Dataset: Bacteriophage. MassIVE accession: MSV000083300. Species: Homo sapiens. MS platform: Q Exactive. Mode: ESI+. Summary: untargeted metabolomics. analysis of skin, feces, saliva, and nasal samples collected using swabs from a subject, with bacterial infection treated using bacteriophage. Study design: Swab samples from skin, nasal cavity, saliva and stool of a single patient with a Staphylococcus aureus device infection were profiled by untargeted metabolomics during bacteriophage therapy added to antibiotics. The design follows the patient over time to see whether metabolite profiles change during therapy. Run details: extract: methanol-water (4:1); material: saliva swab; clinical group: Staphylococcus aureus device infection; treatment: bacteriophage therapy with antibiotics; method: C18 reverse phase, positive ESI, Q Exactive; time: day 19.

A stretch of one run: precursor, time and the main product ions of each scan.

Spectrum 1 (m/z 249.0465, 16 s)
strong (>30%): 129.0033 143.0190 147.0140 173.0297 189.0246 249.0459
medium (5-30%): 112.8959 114.8932 119.0191 155.0190 159.0141 161.0297 171.0142 177.0246

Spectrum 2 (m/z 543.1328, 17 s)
strong (>30%): 543.1329
medium (5-30%): 112.8958 196.8784 212.8526 381.0795
weak (<5%): 92.0128 112.0384 114.8938 139.9148 214.8499 352.7567 485.3064

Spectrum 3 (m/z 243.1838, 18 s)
strong (>30%): 104.1071
medium (5-30%): 172.9526 200.9837 203.0527
weak (<5%): 163.0280 180.9043

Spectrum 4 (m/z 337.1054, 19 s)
strong (>30%): 337.1061
medium (5-30%): 156.8858 174.8963 174.9919 180.9042 193.0028 196.8786 201.9335 217.0021 217.0204 235.0131
weak (<5%): 112.8957 218.8596 247.0117

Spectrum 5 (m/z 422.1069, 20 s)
strong (>30%): 221.9687 422.1066
medium (5-30%): 129.0499 203.9581 212.8527 220.9668 222.9641 233.9686 238.8999 259.9256 331.9316 332.8003 350.8117 363.2689

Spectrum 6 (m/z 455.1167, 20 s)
strong (>30%): 455.1175
medium (5-30%): 67.0989 112.8957 214.8425 274.8622 290.8711 292.8736 364.8903 374.8994 437.8412

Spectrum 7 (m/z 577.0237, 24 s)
strong (>30%): 359.0054 479.0460
medium (5-30%): 196.9523 214.9635 298.9845 316.9942 377.0167 419.0260 571.8634
weak (<5%): 75.9814 124.0608 161.8288 232.9719

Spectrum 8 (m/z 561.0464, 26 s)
strong (>30%): 198.9857 283.0066 343.0278
medium (5-30%): 164.1496 214.9619 245.0511 301.0160 403.0501 451.2396 463.0695

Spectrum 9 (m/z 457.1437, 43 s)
strong (>30%): 297.0372 315.0435
medium (5-30%): 172.9529 199.0643 217.0751 279.0310
weak (<5%): 245.0706

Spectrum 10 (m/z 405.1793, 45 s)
strong (>30%): 199.0644 217.0751 245.0699
medium (5-30%): 227.0596 235.0860 263.0795 341.1645 359.1727
weak (<5%): 323.1540

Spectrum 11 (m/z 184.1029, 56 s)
strong (>30%): 184.1030
medium (5-30%): 56.9654 86.0966 87.0443 98.0602 118.0468 124.0759 124.0845 161.0122 166.0859 178.0394
weak (<5%): 55.9351 96.0528 179.0237

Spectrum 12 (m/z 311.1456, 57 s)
strong (>30%): 311.1472
medium (5-30%): 70.0655 128.8962 148.0196 181.0838

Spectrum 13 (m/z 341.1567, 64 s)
strong (>30%): 341.1583
medium (5-30%): 323.1480
weak (<5%): 81.0327 83.0255 99.8958

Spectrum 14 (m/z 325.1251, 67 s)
strong (>30%): 325.1268
medium (5-30%): 193.1372 263.0681 267.1210 307.1168 307.1521

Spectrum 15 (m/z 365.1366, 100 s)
strong (>30%): 365.1365
medium (5-30%): 347.1682
weak (<5%): 85.0396 100.0254

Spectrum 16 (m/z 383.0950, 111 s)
strong (>30%): 383.0929
medium (5-30%): 166.1285 167.0709 268.8097 291.2800

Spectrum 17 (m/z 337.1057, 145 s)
strong (>30%): 337.1053
medium (5-30%): 277.1397 319.1539
weak (<5%): 71.0500 200.8645 205.0261 221.0797 279.1219 317.7984 319.0788

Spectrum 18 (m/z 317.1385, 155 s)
strong (>30%): 220.1098 317.1365
medium (5-30%): 137.0602 167.0705 181.1010 187.0753 188.0834 193.0847 205.0867 209.0968 219.1028 239.1064 253.0861 285.1124

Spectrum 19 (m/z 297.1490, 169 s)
strong (>30%): 99.0806 133.0650 199.0755 211.0759 223.0764 237.0913 279.1379 297.1467
medium (5-30%): 70.0656 81.0702 107.0493 149.0600 153.0913 213.0915

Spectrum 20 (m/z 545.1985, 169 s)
strong (>30%): 545.1992
medium (5-30%): 70.0656 72.0813 89.0602 167.0709 181.0504 238.7357 245.0703 263.0799 291.1238 301.0980 318.0758 456.4091 457.8928

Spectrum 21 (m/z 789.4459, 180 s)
strong (>30%): 789.4443
medium (5-30%): 70.0656 81.0337 81.0702 83.0494 85.1179 91.0541 95.0856 105.0696 123.0807 131.0854 143.0702 328.6862 451.9940

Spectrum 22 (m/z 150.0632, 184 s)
strong (>30%): 106.0367 150.0629
medium (5-30%): 105.0334

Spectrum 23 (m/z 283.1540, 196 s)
strong (>30%): 95.0856 135.1169 145.1013 163.1119 227.1280 283.1516
medium (5-30%): 79.0545 81.0701 93.0700 107.0493 107.0855 119.0857 121.1012 181.1226

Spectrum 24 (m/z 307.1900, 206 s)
strong (>30%): 307.1887
medium (5-30%): 95.0856 99.0441 107.0493 109.0650 121.0648 123.0805 131.0491 133.0649 159.0806 163.1117 173.0963 187.1119 289.1802

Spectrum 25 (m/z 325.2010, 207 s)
strong (>30%): 71.0496 99.0441 325.1992
medium (5-30%): 93.0702 95.0858 109.0649 123.0806 125.0963 127.1119 151.1115 155.1068 181.0500 289.1797 307.1889

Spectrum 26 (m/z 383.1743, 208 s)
strong (>30%): 229.0751 247.0857
medium (5-30%): 123.0417 203.0956 221.1064 265.0962 383.1720
weak (<5%): 56.9653 185.0853 211.0635

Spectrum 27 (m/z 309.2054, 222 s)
strong (>30%): 309.2035
medium (5-30%): 71.0496 99.0443 107.0857 109.0650 123.0806 127.1120 163.1121 205.1226 223.1335 273.1855 291.1950
weak (<5%): 93.0701 193.1223

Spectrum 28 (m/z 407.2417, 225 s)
strong (>30%): 407.2414
medium (5-30%): 95.0495 95.0856 99.0442 107.0494 107.0857 125.0960 127.1118 135.0806 145.1013 149.0965 153.0916 163.1124
weak (<5%): 109.0649

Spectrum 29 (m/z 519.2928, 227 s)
strong (>30%): 519.2896
medium (5-30%): 71.0495 81.0698 83.0495 95.0492 97.0655 99.0443 107.0853 121.0649 123.0798 125.0962 153.0910 161.0956 163.1117

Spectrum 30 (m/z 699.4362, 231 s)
strong (>30%): 369.1953 387.2058
medium (5-30%): 229.0748 269.1065 333.1741 351.1849
weak (<5%): 79.0546 81.0338 247.0854 287.1162

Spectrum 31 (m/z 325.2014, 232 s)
strong (>30%): 71.0496 81.0702 95.0857 97.0650 99.0442 107.0859 125.0963 289.1802 307.1907 325.1976
medium (5-30%): 123.0807 137.0964 151.0754 155.1066

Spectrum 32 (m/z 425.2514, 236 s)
strong (>30%): 125.0963 227.1274 425.2545
medium (5-30%): 71.0496 81.0701 93.0700 95.0856 99.0441 107.0856 109.1012 111.0805 119.0854 149.0959 163.1120

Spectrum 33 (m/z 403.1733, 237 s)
strong (>30%): 403.1684
medium (5-30%): 95.0853 107.0855
weak (<5%): 81.0696 99.0441 125.0956 127.1109 131.0852 145.1005 147.1171 155.1058 233.0772 287.1232 385.2331

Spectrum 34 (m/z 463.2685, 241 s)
strong (>30%): 463.2668
medium (5-30%): 71.0495 81.0702 93.0700 95.0858 107.0857 109.0649 125.0964 135.0806 149.0967 209.1166 275.1274 363.2157 405.2262

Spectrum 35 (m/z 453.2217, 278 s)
strong (>30%): 79.0545 161.0365
medium (5-30%): 149.0599 179.0469 217.0993 239.0681 273.1620
weak (<5%): 125.0963 149.0363 221.0583 227.1279 277.1210 295.1292 333.1822

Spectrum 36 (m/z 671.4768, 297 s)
strong (>30%): 355.2163 373.2265
medium (5-30%): 337.1040 337.2048 357.1471 391.2368 396.2423 671.4782
weak (<5%): 374.2305

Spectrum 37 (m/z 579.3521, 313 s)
strong (>30%): 579.3508
medium (5-30%): 55.0547 67.0545 79.0548 81.0701 89.0600 93.0700 95.0491 95.0854 161.0965 227.1273 335.2193 381.3153 439.2298

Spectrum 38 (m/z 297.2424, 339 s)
strong (>30%): 57.0705 67.0547 81.0702 95.0857 109.1013 169.1225 183.1382 279.2324 297.2407
medium (5-30%): 71.0859 121.1014 123.1169 127.1118 135.1170

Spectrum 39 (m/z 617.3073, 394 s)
strong (>30%): 179.0681 259.0341 269.1365 315.0966 617.3067
medium (5-30%): 89.0599 149.0597 167.0676 177.0289 195.0632 275.0315 319.1877 331.0910 389.1711

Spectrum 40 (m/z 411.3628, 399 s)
strong (>30%): 69.0703 95.0857 107.0857 109.1014 119.0859 121.1014 133.1013 135.1169 159.1171 161.1328 201.1642 365.2965 393.3537 411.3654

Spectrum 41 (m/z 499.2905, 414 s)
strong (>30%): 149.0601 257.0297
medium (5-30%): 105.0335 139.0390 150.0636 165.0184 167.0343 183.0286 211.0240
weak (<5%): 57.0705 239.0204

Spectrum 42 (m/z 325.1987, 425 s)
strong (>30%): 325.1989
medium (5-30%): 63.0865 75.8952 83.0858 91.9075 95.0860 152.0889 170.0474 284.2973

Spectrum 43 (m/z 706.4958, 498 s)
strong (>30%): 383.1418 439.2037 495.2673 551.3299 607.3929
medium (5-30%): 57.0705 327.0789 663.4575
weak (<5%): 57.0340 59.0498

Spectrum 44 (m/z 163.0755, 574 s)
strong (>30%): 105.0336
medium (5-30%): 163.0756

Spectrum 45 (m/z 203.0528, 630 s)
strong (>30%): 203.0528
medium (5-30%): 147.8285 172.0992 192.9109
